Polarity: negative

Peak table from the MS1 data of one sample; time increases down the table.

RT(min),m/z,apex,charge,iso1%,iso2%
16.15,153.867,2.3e1,-,-,-
16.15,783.435,2.3e1,-,-,-
16.15,990.565,2.2e1,-,-,-
16.15,737.438,1.8e1,-,-,-
16.15,125.872,1.8e1,-,-,-
16.15,924.462,1.2e1,-,-,-
16.16,686.509,5.1e1,-,-,-
16.16,468.321,3.2e1,-,-,-
16.16,264.167,2.4e1,-,-,-
16.16,705.475,2.4e1,-,-,-
16.16,713.191,2.3e1,-,-,-
16.16,923.659,2.2e1,-,-,-
16.16,114.933,2.0e1,-,-,-
16.16,249.153,1.6e1,-,-,-
16.16,151.876,1.5e1,-,-,-
16.16,501.356,1.1e1,-,-,-
16.17,773.393,3.1e1,-,-,-
16.17,874.652,2.7e1,-,-,-
16.17,325.185,2.4e1,-,-,-
16.17,861.600,1.4e1,-,-,-
16.18,164.834,4.4e1,-,-,-
16.18,904.692,4.4e1,-,-,-
16.18,234.819,3.1e1,-,-,-
16.18,543.429,2.7e1,-,-,-
16.18,496.103,2.6e1,-,-,-
16.18,813.400,2.2e1,-,-,-
16.18,407.275,1.3e1,-,-,-
16.19,926.240,2.0e1,-,-,-
16.19,845.328,1.7e1,-,-,-
16.19,1064.518,1.6e1,-,-,-
16.19,1027.540,2.7e1,-,-,-
16.19,483.330,2.2e1,-,-,-
16.19,321.219,2.0e1,-,-,-
16.19,606.187,2.0e1,-,-,-
16.19,170.834,1.5e1,-,-,-
16.19,807.373,1.3e1,-,-,-
16.20,772.387,4.1e1,-,-,-
16.20,656.516,3.3e1,-,-,-
16.20,925.222,2.7e1,-,-,-
16.20,848.335,1.7e1,-,-,-
16.21,523.337,2.3e1,-,-,-
16.22,1028.547,3.8e1,-,-,-
16.22,437.342,3.3e1,-,-,-
16.22,114.938,1.8e1,-,-,-
16.22,184.867,1.6e1,-,-,-
16.23,234.820,3.2e1,-,-,-
16.23,135.892,2.2e1,-,-,-
16.24,1028.529,4.2e1,-,-,-
16.24,127.868,1.5e1,-,-,-
16.24,575.434,5.3e1,-,-,-
16.24,846.349,4.5e1,-,-,-
16.24,494.100,3.4e1,-,-,-
16.24,468.316,3.2e1,-,-,-
16.24,1029.508,2.9e1,-,-,-
16.24,700.510,2.2e1,-,-,-
16.24,778.400,1.9e1,-,-,-
16.25,406.269,4.1e1,-,-,-
16.25,847.335,2.2e1,-,-,-
16.25,806.357,1.7e1,-,-,-
16.26,669.506,5.2e1,-,-,-
16.26,492.106,3.6e1,-,-,-
16.26,132.870,2.6e1,-,-,-
16.26,845.368,2.5e1,-,-,-
16.26,931.668,2.4e1,-,-,-
16.26,325.186,2.1e1,-,-,-
16.26,1029.549,1.9e1,-,-,-
16.26,1091.782,1.8e1,-,-,-
16.26,143.863,1.6e1,-,-,-
16.27,844.348,3.7e1,-,-,-
16.27,123.904,2.6e1,-,-,-
16.27,875.659,2.0e1,-,-,-
16.27,155.863,1.7e1,-,-,-
16.28,904.686,4.5e1,-,-,-
16.28,1077.790,4.3e1,-,-,-
16.28,153.870,2.6e1,-,-,-
16.28,241.792,1.6e1,-,-,-
16.28,595.475,8.1e0,-,-,-
16.29,113.926,3.6e1,-,-,-
16.29,134.864,2.8e1,-,-,-
16.29,141.869,2.0e1,-,-,-
16.29,1012.559,1.4e1,1,64,-
16.29,742.435,1.2e1,-,-,-
16.30,485.287,4.4e1,-,-,-
16.30,1026.527,4.1e1,-,-,-
16.30,990.574,2.0e1,-,-,-
16.31,874.669,5.3e1,-,-,-
16.31,468.322,2.7e1,-,-,-
16.31,844.367,1.9e1,-,-,-
16.31,795.618,1.6e1,-,-,-
16.31,927.688,1.5e1,-,-,-
16.31,861.585,1.2e1,-,-,-
16.32,201.799,1.7e1,-,-,-
16.32,905.699,1.5e1,-,-,-
16.32,151.875,1.3e1,-,-,-
16.32,608.207,1.1e1,-,-,-
16.33,977.695,4.3e1,-,-,-
16.33,144.925,3.6e1,-,-,-
16.33,1027.535,3.3e1,-,-,-
16.33,1064.786,2.7e1,-,-,-
16.33,241.798,1.9e1,-,-,-
